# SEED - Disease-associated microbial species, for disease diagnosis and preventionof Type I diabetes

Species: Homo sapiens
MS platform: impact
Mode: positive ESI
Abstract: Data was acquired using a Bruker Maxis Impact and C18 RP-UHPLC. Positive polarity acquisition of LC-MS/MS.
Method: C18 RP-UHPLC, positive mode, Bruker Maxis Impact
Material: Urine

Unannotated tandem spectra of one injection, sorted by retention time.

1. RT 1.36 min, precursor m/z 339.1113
105.0341	97
127.0363	35
139.0378	83
147.0434	40
163.0777	101
181.0522	28
181.0831	102
183.0978	88
185.0474	28
189.0443	35
197.0099	30
215.0201	67
217.0730	51
231.0510	27
251.0522	29
258.9579	48
267.0490	31
303.0439	36
312.9262	29
337.1037	999
337.1764	46
339.1106	53

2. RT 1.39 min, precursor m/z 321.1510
98.9759	121
105.0342	77
116.9863	60
123.0428	74
132.0817	57
139.0390	170
144.0799	186
165.0492	58
179.0034	121
197.0129	111
203.0588	106
207.0415	59
215.0224	245
233.0330	56
233.0673	59
261.1084	57
303.1408	999
304.0036	67
304.1455	97
305.1499	68
319.1351	178
321.1521	323

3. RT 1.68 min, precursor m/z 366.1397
105.0337	142
120.0802	204
169.0511	140
179.0023	147
238.0412	179
239.0601	142
243.0995	351
246.0143	154
256.0497	140
264.0207	197
282.0282	658
364.1394	193
366.1377	999

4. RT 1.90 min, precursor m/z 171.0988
68.9984	117
78.9953	36
81.0325	61
84.9598	49
88.9510	39
95.0510	35
98.0371	67
108.0216	39
109.0305	38
111.0077	999
111.0428	38
112.0095	91
124.0175	42
126.0308	299
127.0353	42
130.0080	38
134.9420	45
141.0538	394
142.0575	106
151.0247	40
152.9516	55
169.0494	43

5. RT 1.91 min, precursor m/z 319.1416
105.0314	108
137.0595	69
150.0634	209
151.0364	75
171.0977	141
199.0293	107
215.0230	134
217.0389	282
230.0952	96
230.9334	67
231.0757	414
235.0491	228
259.1185	253
261.0367	69
261.1288	205
277.1310	732
278.1382	125
284.1179	92
302.1246	300
303.1387	312
317.2005	77
319.1378	999

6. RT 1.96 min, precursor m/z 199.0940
78.9976	57
95.0484	57
105.0343	198
106.9918	92
120.9511	76
125.0008	73
138.9609	141
145.0219	60
153.0213	67
156.9722	335
158.9689	320
174.9837	999
175.9786	85
176.9792	563
179.0050	63
181.0184	98
187.0270	68
188.9730	65
192.9807	116
194.9895	214
196.9966	81
197.0101	86

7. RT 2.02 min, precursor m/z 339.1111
98.9747	32
105.0337	174
137.0584	43
163.0745	41
185.0476	30
197.0153	31
203.0602	110
211.1409	58
215.0195	63
217.0374	48
221.0642	64
225.0556	34
234.1284	38
235.0511	44
242.0112	29
258.9602	47
294.9185	31
295.9200	30
308.9075	50
323.1588	46
337.1047	999
339.1093	34

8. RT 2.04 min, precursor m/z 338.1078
105.0343	172
137.0599	191
160.9907	201
166.0845	155
185.0498	357
197.0060	141
200.0664	155
203.0594	429
207.0457	144
215.0224	314
221.0693	400
234.1234	156
235.0479	170
276.9116	360
290.8970	168
294.9152	908
295.9199	179
300.1807	163
312.9283	678
323.1601	168
336.1969	151
338.1081	999

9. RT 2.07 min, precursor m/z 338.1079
137.0581	211
171.0993	131
179.0024	125
181.0550	122
185.0514	177
200.0721	132
203.0581	228
215.0212	191
217.0420	150
221.0674	194
234.1230	270
261.1215	125
276.9109	257
290.8951	138
294.9177	492
312.9270	549
313.9326	146
318.1394	131
318.1920	357
336.1440	147
336.1677	185
338.1066	999

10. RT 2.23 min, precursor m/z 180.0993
82.0529	56
91.0552	65
105.0335	108
115.0217	56
117.0347	53
133.0169	51
134.0607	69
149.0598	999
150.0645	111
156.9737	110
158.9686	67
167.0254	46
170.9640	88
174.9841	153
176.9812	217

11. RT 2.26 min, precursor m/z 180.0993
79.0564	56
89.0381	60
91.0543	45
103.0525	47
105.0351	80
115.0206	75
117.0354	163
119.0470	48
120.9535	81
124.0302	52
138.9641	72
140.9596	51
145.0346	84
149.0125	49
149.0597	999
150.0611	65
151.0391	121
151.0773	89
152.9540	64
156.9741	136
174.9850	298
176.9803	112

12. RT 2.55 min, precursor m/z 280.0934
92.0496	373
93.0546	39
95.0604	47
107.0591	22
108.0442	574
109.0478	45
110.0594	48
120.0553	24
122.0711	69
123.0779	41
124.0866	999
125.0718	44
125.0890	81
156.0112	436
157.0138	37
186.0323	158
204.0432	548
205.0459	56
206.0402	26
213.1128	179
214.1160	29
265.1535	32

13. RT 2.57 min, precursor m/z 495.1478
142.9362	8
183.0780	30
215.1246	11
227.0880	5
239.0872	10
251.1272	6
261.0673	5
265.1029	5
267.1175	7
279.0914	14
283.1136	6
283.1525	14
301.0723	30
302.0751	6
307.1077	7
309.1268	5
337.1034	9
371.0723	7
375.1989	161
376.2030	28
415.1905	23
495.1477	999

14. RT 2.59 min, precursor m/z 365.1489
181.0403	37
198.0539	34
207.0530	57
215.0225	29
233.0678	54
243.0548	47
251.0806	55
261.0633	33
266.0326	45
277.0938	41
279.0885	49
305.1565	270
306.1617	40
317.0342	30
321.1252	47
335.0471	102
347.1696	92
348.1705	29
349.2035	30
353.0608	96
363.1614	999
365.1540	584

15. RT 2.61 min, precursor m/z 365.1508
149.0587	22
193.0659	22
199.0588	21
207.0531	40
224.0929	22
233.0694	29
243.0548	41
251.0799	36
261.0675	54
266.0317	24
277.0965	46
279.0921	36
305.1581	324
306.1576	37
317.0379	23
321.1202	21
335.0455	62
347.1631	43
348.1704	22
353.0608	79
363.1617	999
365.1555	393

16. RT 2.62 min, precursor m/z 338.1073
120.0816	197
124.0838	196
164.0730	218
183.0766	567
197.0121	213
199.0640	209
210.1222	290
215.0222	232
217.0732	437
221.1279	238
235.1126	216
239.1361	199
243.0540	444
261.0625	270
279.0897	307
290.1497	548
294.9176	318
319.1722	265
321.1805	199
336.1582	545
336.2255	333
338.1110	999

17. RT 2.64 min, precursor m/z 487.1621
146.0667	12
209.0779	437
210.0819	39
226.0256	32
241.1376	15
243.0548	11
261.0634	22
261.1096	11
267.1188	14
279.0892	12
281.1353	12
299.1463	12
301.0722	999
302.0753	155
303.0707	42
319.0845	10
485.1984	12

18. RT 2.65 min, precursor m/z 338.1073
141.0646	368
148.1128	258
167.0694	270
175.0854	256
197.0103	313
204.0416	296
205.1292	319
217.0748	541
233.0672	285
234.1208	266
236.1108	273
243.0508	311
261.0656	490
279.0920	292
290.1485	358
294.9183	428
319.1628	322
321.1734	273
323.1942	396
336.1599	764
336.2265	351
338.1086	999

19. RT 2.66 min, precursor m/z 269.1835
96.0677	68
109.0758	41
110.0831	33
153.1023	31
159.0321	49
177.0447	101
179.1530	54
195.0536	108
199.0651	32
207.1479	205
209.1064	54
217.0746	38
223.1789	49
233.1645	85
243.0546	44
249.1574	79
251.1748	725
252.1781	80
261.0639	32
267.1213	71
267.1578	118
269.1851	999

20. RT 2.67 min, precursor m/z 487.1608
127.0384	19
181.0485	69
209.0774	376
210.0802	38
211.0929	19
217.0758	21
226.0284	30
230.1231	21
241.1422	30
243.0535	44
261.0643	64
261.1066	26
267.1233	22
279.0892	32
281.1343	28
283.1508	25
301.0182	24
301.0727	999
302.0749	164
303.0690	51
485.2042	33
485.2467	29

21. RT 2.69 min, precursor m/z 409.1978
84.0824	16
123.0801	16
230.1393	22
233.0708	25
243.0556	18
247.1400	17
261.0634	24
285.0622	22
303.1622	16
307.1249	18
323.1969	17
325.1347	17
343.1416	32
345.1859	18
347.1692	43
370.8828	19
371.2153	20
391.1936	766
392.1979	156
393.2015	35
407.1871	408
409.1946	999

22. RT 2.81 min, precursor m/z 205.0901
84.9593	63
98.9762	52
100.9909	330
113.0369	141
117.0383	89
119.0014	442
126.0431	306
135.0482	74
137.0122	251
139.0517	518
143.0012	121
145.0175	491
148.0567	197
161.0128	86
161.0644	506
163.0273	999
174.9842	50
177.0445	52
181.0383	735
183.0777	378
189.0433	353
205.0915	89

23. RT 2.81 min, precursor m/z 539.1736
112.1115	38
149.0619	38
181.0497	239
191.0704	101
205.0917	35
225.1114	39
244.0817	38
265.1411	91
274.1225	33
281.1328	131
283.0974	32
283.1498	457
284.1534	54
337.1035	366
338.1090	70
377.2501	79
419.2220	96
536.1727	38
536.2579	32
536.2943	51
537.2462	55
539.1730	999

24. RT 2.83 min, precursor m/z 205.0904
84.9603	62
100.9902	319
104.0303	53
113.0357	116
119.0010	398
126.0432	277
135.0482	84
137.0126	206
139.0517	422
143.0018	96
145.0175	452
148.0562	166
159.0323	48
161.0136	96
161.0646	437
163.0272	999
174.9850	90
177.0417	64
181.0379	504
183.0773	179
189.0428	269
205.0892	94

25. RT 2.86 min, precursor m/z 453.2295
136.0772	21
149.0611	32
181.0471	20
208.0944	24
225.1124	28
239.1247	20
259.0820	24
265.1060	24
267.1545	44
277.0928	26
281.1389	19
283.1566	20
299.1134	20
389.2207	17
391.1952	32
409.1746	53
435.2191	679
436.2221	141
437.2252	29
450.2241	32
451.2131	344
453.2296	999

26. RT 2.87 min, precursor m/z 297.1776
136.0763	61
137.1054	56
151.1214	88
179.1177	103
181.0487	94
181.0974	44
191.1552	102
197.0116	50
197.1300	54
207.1471	89
211.1437	55
215.0231	102
231.0544	49
233.1647	71
237.1597	59
251.1760	156
263.1732	61
279.1698	999
280.1735	142
281.1847	67
295.1580	72
297.1794	978

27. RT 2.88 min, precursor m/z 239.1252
95.0618	29
97.0761	28
105.0334	139
109.0748	55
110.0839	229
123.0916	143
124.0991	33
135.0921	33
136.1019	26
137.1096	44
151.1255	30
163.0737	42
175.1196	27
177.1387	35
193.1331	45
193.1694	100
197.0149	33
215.0210	37
221.1639	999
222.1668	134
237.1586	70
239.1261	162

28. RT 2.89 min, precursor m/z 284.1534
98.9755	79
123.0781	49
159.0316	86
177.0423	117
192.1373	64
195.0525	118
217.0751	51
219.1446	48
220.1338	94
233.0713	57
237.1620	66
241.0362	50
247.1362	48
247.1801	83
264.1582	153
265.1414	999
265.1911	174
266.1443	175
266.1921	62
282.1400	58
282.1710	156
284.1560	261

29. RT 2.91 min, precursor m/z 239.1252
95.0588	43
105.0328	153
109.0755	47
110.0843	219
111.0825	32
123.0908	154
124.0998	28
135.0454	39
139.1208	58
149.0998	28
151.1237	52
166.1216	28
179.1186	44
179.1541	40
192.1366	42
193.1389	29
193.1696	197
220.1322	37
221.1644	999
222.1671	118
237.1615	64
239.1236	178

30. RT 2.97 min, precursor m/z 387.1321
105.0334	13
136.0755	14
153.0228	13
157.0158	26
175.0288	28
189.0448	14
193.0370	32
195.0317	76
213.0428	381
214.0455	34
227.1035	54
231.0529	999
232.0562	75
249.0640	799
250.0667	81
251.0696	21
257.1046	12
267.0735	17
273.1228	66
367.2142	17
385.2289	58
387.1306	47

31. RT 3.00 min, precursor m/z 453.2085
225.1084	14
231.0542	29
239.0571	31
249.0651	28
255.0904	11
257.0698	53
257.1053	14
265.1014	12
277.1033	19
279.1183	13
281.0719	11
281.1356	13
295.0431	11
299.0806	93
300.0819	13
317.0900	19
393.2086	206
394.2151	31
451.2148	999
453.2118	116

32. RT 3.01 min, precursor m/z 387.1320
105.0336	28
109.1005	29
136.0741	29
165.0879	28
171.0281	37
175.0249	30
189.0471	31
193.0380	45
195.0340	134
211.0899	30
213.0424	454
217.0750	52
231.0532	999
232.0563	94
235.0844	73
249.0633	948
250.0670	89
299.0814	47
349.2037	27
367.2123	90
384.2091	39
385.2268	152

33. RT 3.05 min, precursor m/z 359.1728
105.0332	38
120.0815	11
163.0751	39
167.0690	12
181.0521	76
197.0480	26
199.0640	346
200.0659	37
200.1390	12
215.0578	55
217.0739	963
218.0779	64
233.0693	100
234.0729	11
235.0844	999
236.0879	74
237.0823	18
253.0936	24
257.0689	14
357.1551	14
357.1858	18
359.1703	40

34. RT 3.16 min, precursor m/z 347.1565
123.1163	84
136.0754	53
143.0932	87
148.0749	66
149.0600	54
151.0379	144
159.0626	68
164.0706	85
181.0468	82
202.1064	127
204.0623	740
207.0508	138
216.1234	84
223.1436	60
238.0396	112
247.0824	57
247.1431	64
256.0478	213
329.1398	56
345.1415	470
345.1894	77
347.1563	999

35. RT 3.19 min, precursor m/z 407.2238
126.0908	21
133.0648	25
181.0491	34
191.0744	19
210.0424	26
220.0289	25
222.1123	21
225.0777	23
228.0549	21
238.0377	88
239.0401	28
256.0481	160
257.0511	47
267.1552	39
271.1275	86
291.1248	34
343.2025	24
345.1104	29
363.1246	37
387.1929	25
405.2012	38
407.2237	999

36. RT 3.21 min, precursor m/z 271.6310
100.9908	162
119.0011	184
126.0431	103
137.0111	110
139.0511	180
145.0167	326
148.0561	97
161.0638	516
163.0271	617
174.0723	149
181.0376	410
183.0775	276
189.0431	356
196.0848	140
205.0910	210
207.0530	999
225.0648	194
227.1035	317
233.0685	549
249.1163	495
251.0789	850
252.0817	77

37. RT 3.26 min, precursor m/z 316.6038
91.0531	65
98.9753	295
105.0331	340
110.9748	98
116.9856	113
128.9850	118
149.0589	999
150.0618	119
151.0397	78
159.0811	153
161.0579	66
167.0701	315
181.0487	119
181.0847	87
187.0743	180
204.0768	74
209.0446	66
214.0133	65
219.0997	112
232.0236	95
249.1113	340
314.1432	65

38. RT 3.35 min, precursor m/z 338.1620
139.0510	197
161.0638	333
163.0268	230
174.0691	144
181.0402	165
183.0752	174
189.0438	170
207.0526	475
233.0692	343
251.0816	429
252.0823	159
277.0967	194
278.0982	143
313.1388	130
314.1436	132
320.1877	151
331.1704	129
335.1512	225
335.6541	999
336.1608	261
336.2213	141
338.1600	445

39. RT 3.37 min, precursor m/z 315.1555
105.0330	198
145.0166	120
149.0594	559
161.0641	269
163.0276	224
174.0715	151
181.0390	157
183.0778	145
189.0436	160
196.0848	176
205.0897	104
207.0529	444
218.0984	126
225.0639	95
233.0694	334
240.1118	98
249.1165	96
251.0794	571
271.1301	146
277.0950	373
293.1426	392
315.1557	999

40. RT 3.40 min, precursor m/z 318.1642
105.0331	723
106.0359	334
149.0586	856
150.0618	726
150.0900	250
161.0666	250
167.0319	213
181.0488	999
188.0699	209
196.0976	425
207.0563	225
227.0595	389
237.0283	236
245.0684	499
251.0806	242
252.1943	815
253.1967	237
263.0804	471
270.2062	644
277.0930	186
315.6562	350
316.1595	276

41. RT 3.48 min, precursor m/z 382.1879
99.0432	89
133.0853	66
161.0642	78
207.0524	117
211.0925	65
233.0685	99
245.0691	134
251.0791	164
263.0790	130
277.0958	105
303.1412	99
305.1554	114
331.1724	79
347.1663	124
349.1812	114
357.6681	96
365.1946	70
375.1988	78
379.1791	188
379.6803	369
380.1834	210
382.1876	999

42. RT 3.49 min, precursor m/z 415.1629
153.0212	15
171.0328	27
173.0583	11
189.0425	52
201.0410	11
207.0535	19
209.0477	80
227.0583	365
228.0619	38
245.0688	999
246.0719	115
247.0713	16
263.0793	907
264.0829	99
265.0823	16
281.0892	56
413.2553	14
415.1629	63

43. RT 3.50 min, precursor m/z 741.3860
133.0859	7
741.3868	999

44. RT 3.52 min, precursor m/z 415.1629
107.0484	17
121.0273	16
153.0220	16
165.0535	129
171.0323	27
189.0424	49
207.0636	104
209.0479	77
227.0583	348
228.0616	32
245.0687	988
246.0719	112
247.0711	17
251.0900	77
263.0791	999
264.0824	111
265.0843	21
271.0969	17
281.0889	57
357.1326	107
358.1356	23
415.1633	79

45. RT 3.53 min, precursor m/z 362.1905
89.0591	68
105.0327	76
133.0656	41
133.0849	51
163.0747	130
193.1695	65
221.1640	171
233.0684	73
239.1743	101
245.0682	111
251.0809	98
263.0798	68
277.0953	62
318.2529	44
337.6729	58
342.1715	66
346.2478	999
347.2493	107
359.1791	45
359.6841	162
360.1792	108
362.1913	306

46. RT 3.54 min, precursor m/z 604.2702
227.0582	95
245.0687	340
246.0722	31
263.0792	663
264.0825	60
265.0818	13
281.0896	42
415.1629	999
416.1663	196
417.1677	42
419.1559	16
433.1727	48
434.1764	10
509.2407	13

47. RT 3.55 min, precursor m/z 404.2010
89.0595	83
99.0439	53
133.0850	50
207.0520	66
233.0693	58
245.0685	44
251.0800	58
261.1300	42
277.0938	64
305.1555	55
331.1742	51
347.1660	78
349.1815	68
375.1977	68
379.1793	49
379.6797	60
391.1938	87
393.2088	61
401.1932	230
401.6942	296
402.1954	88
404.2015	999

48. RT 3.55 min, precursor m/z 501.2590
89.0594	62
133.0855	43
173.0785	46
207.0532	34
217.1030	48
233.0694	34
251.0791	57
261.1291	65
277.0945	52
305.1554	52
321.1221	30
349.1815	68
393.2080	56
437.2339	30
476.2380	118
476.7386	83
498.1719	32
498.2505	999
498.7522	646
499.2540	283
499.7542	69
501.2590	925

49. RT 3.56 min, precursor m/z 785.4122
133.0850	9
785.4125	999

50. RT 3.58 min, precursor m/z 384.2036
89.0593	189
133.0643	36
133.0852	117
144.0769	36
163.0276	40
177.1114	92
191.0715	60
207.0533	71
225.0620	39
231.0895	82
233.0692	60
240.1106	39
249.0997	110
251.0781	111
258.1358	171
277.0947	59
321.1207	39
359.6838	51
381.1949	108
381.6966	290
382.1969	119
384.2041	999

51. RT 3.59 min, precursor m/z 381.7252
89.0598	636
133.0849	615
161.0642	236
163.0278	164
174.0716	247
177.1109	289
181.0398	156
183.0777	145
196.0855	283
207.0541	482
218.0972	339
233.0687	367
240.1095	255
251.0789	744
258.1346	999
262.1228	218
277.0937	537
321.1201	320
337.1669	145
359.1826	566
379.1777	259
379.2075	267

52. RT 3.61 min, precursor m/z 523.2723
89.0599	50
133.0849	37
207.0531	24
217.1040	35
233.0673	22
251.0798	35
261.1292	35
277.0948	34
305.1558	42
321.1201	18
349.1816	47
393.2083	46
437.2348	26
476.2351	18
498.2508	90
498.7533	44
499.2501	18
520.2639	786
520.7658	498
521.2670	210
521.7669	54
523.2724	999

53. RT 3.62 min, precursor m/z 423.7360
89.0596	623
99.0435	458
133.0848	588
180.1007	999
207.0541	328
233.0696	347
238.0371	296
251.0789	506
256.0473	277
261.1299	268
277.0936	494
303.1401	275
305.1548	354
347.1652	344
349.1853	429
375.1989	311
391.1921	560
393.2085	421
401.1926	450
401.6964	281
421.1788	366
421.2289	506

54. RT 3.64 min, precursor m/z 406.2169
89.0597	119
133.0856	99
144.0770	43
177.1114	63
180.1010	45
181.0417	26
196.0853	39
207.0540	55
218.0980	27
225.1450	51
233.0680	48
251.0800	84
261.1021	85
277.0958	69
321.1209	29
381.1972	35
381.6985	36
403.2089	155
403.7108	219
404.2096	118
404.7099	28
406.2172	999

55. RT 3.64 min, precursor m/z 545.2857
89.0601	38
133.0851	37
173.0779	15
217.1038	29
233.0735	21
251.0795	18
261.1299	31
277.0954	18
305.1551	31
337.1039	85
338.1081	15
349.1817	39
393.2088	41
437.2350	29
520.2649	60
520.7660	33
521.2628	18
542.2773	730
542.7790	413
543.2800	173
543.7797	52
545.2856	999

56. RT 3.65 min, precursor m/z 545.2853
89.0599	56
133.0853	48
217.1037	30
233.0739	45
251.0790	26
261.1294	35
277.0954	28
305.1554	39
321.1206	22
337.1042	229
338.1073	35
349.1819	48
393.2090	50
437.2346	41
520.2643	78
520.7668	43
521.2619	21
542.2768	843
542.7786	501
543.2802	204
543.7812	55
545.2855	999

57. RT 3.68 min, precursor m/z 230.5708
56.9678	24
77.0390	89
95.0486	125
100.9911	44
105.0336	999
106.0373	94
117.0008	56
119.0014	33
137.0122	25
145.0162	39
149.0592	382
150.0623	52
160.9905	233
161.9942	24
163.0271	83
179.0010	482
180.0042	43
181.0376	43
197.0115	772
198.0151	68
215.0219	978
216.0258	96

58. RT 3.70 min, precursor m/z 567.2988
89.0598	41
133.0852	41
177.1113	12
181.0482	25
217.1030	21
233.0717	13
251.0796	21
261.1295	25
277.0952	14
305.1566	28
349.1818	25
361.1707	58
393.2082	34
437.2338	31
481.2617	14
542.2772	50
542.7778	28
564.2900	733
564.7914	475
565.2926	202
565.7933	48
567.2985	999

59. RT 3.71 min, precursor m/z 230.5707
56.9674	29
77.0392	88
95.0492	133
100.9906	33
105.0336	964
106.0373	93
117.0000	44
119.0007	47
137.0117	29
145.0164	53
149.0590	403
150.0622	47
160.9903	253
163.0273	79
179.0010	468
180.0052	38
181.0382	57
197.0114	785
198.0148	77
215.0218	999
216.0256	89
219.0153	22

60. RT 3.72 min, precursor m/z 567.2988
89.0598	74
111.0437	18
133.0853	85
155.0696	22
177.1110	27
181.0490	49
217.1029	23
261.1298	28
277.0948	21
305.1554	27
349.1825	34
361.1716	104
393.2090	43
437.2343	45
481.2600	28
542.2761	36
542.7770	18
564.2902	650
564.7919	414
565.2928	190
565.7944	50
567.2988	999

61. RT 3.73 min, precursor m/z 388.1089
105.0332	380
149.0594	208
153.0529	163
160.9907	161
163.0280	82
168.0996	97
179.0008	227
180.1009	119
181.0482	999
182.0519	119
185.0794	98
197.0116	438
215.0215	740
230.1382	78
233.0787	65
249.0428	88
259.1429	263
260.1464	490
261.1515	81
267.0531	308
282.0805	147
285.0631	423

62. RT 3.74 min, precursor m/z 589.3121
89.0596	39
133.0854	38
155.0699	9
177.1117	12
181.0488	14
217.1044	18
261.1298	27
277.0949	14
305.1554	26
349.1820	28
393.2081	39
395.1486	30
437.2344	36
481.2604	21
564.2897	39
564.7920	21
565.2878	14
586.3030	625
586.8048	357
587.3057	165
587.8067	51
589.3114	999

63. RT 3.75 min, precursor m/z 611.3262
89.0593	37
133.0854	48
155.0699	10
177.1111	14
217.1039	19
261.1306	23
305.1559	26
345.1791	26
349.1821	28
393.2079	35
437.2354	34
470.2630	31
471.2671	10
481.2592	21
486.2588	27
586.3033	25
586.8057	14
608.3163	510
608.8184	290
609.3194	156
609.8192	40
611.3254	999
